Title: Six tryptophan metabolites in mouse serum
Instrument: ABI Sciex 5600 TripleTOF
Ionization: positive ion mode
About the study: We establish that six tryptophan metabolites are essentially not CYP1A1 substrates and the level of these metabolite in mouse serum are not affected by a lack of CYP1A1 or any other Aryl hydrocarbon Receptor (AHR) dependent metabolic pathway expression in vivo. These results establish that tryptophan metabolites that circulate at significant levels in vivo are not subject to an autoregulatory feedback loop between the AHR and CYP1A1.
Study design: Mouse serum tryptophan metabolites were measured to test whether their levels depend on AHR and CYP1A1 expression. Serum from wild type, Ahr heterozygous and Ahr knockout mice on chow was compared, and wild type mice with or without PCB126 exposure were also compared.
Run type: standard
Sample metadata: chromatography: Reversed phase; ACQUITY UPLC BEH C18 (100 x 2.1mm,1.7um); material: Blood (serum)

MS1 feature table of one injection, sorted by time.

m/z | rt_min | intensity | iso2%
413.783 | 18.74 | 1.0e3 | -
250.179 | 18.74 | 5.3e2 | -
861.612 | 18.78 | 1.0e3 | -
99.968 | 18.78 | 3.4e2 | -
387.576 | 18.78 | 2.9e2 | -
817.055 | 18.82 | 1.0e3 | -
353.156 | 18.82 | 8.6e2 | -
85.941 | 18.82 | 3.7e2 | -
400.770 | 18.86 | 7.8e2 | -
840.575 | 18.91 | 1.0e3 | -
921.256 | 18.91 | 9.6e2 | -
243.882 | 18.91 | 9.5e2 | -
437.280 | 18.95 | 1.0e3 | -
399.306 | 18.99 | 5.5e2 | -
921.276 | 18.99 | 4.9e2 | -
98.001 | 18.99 | 2.7e2 | -
718.533 | 19.04 | 6.9e2 | -
338.162 | 19.04 | 3.9e2 | -
384.322 | 19.08 | 1.0e3 | -
893.557 | 19.08 | 7.7e2 | -
443.333 | 19.08 | 5.7e2 | -
250.180 | 19.08 | 5.0e2 | -
341.099 | 19.08 | 3.8e2 | -
781.585 | 19.12 | 1.0e3 | -
446.771 | 19.12 | 7.1e2 | -
115.962 | 19.12 | 5.7e2 | -
195.101 | 19.12 | 3.2e2 | -
462.742 | 19.17 | 6.8e2 | -
756.592 | 19.17 | 6.5e2 | -
185.116 | 19.17 | 3.2e2 | -
371.316 | 19.17 | 3.1e2 | -
78.999 | 19.17 | 1.9e2 | -
822.064 | 19.21 | 9.2e2 | -
623.284 | 19.30 | 4.0e2 | -
243.884 | 19.30 | 3.9e2 | -
429.768 | 19.30 | 2.7e2 | -
173.078 | 19.30 | 2.0e2 | -
501.725 | 19.30 | 2.0e2 | -
355.109 | 19.30 | 1.4e2 | -
125.963 | 19.34 | 1.9e2 | -
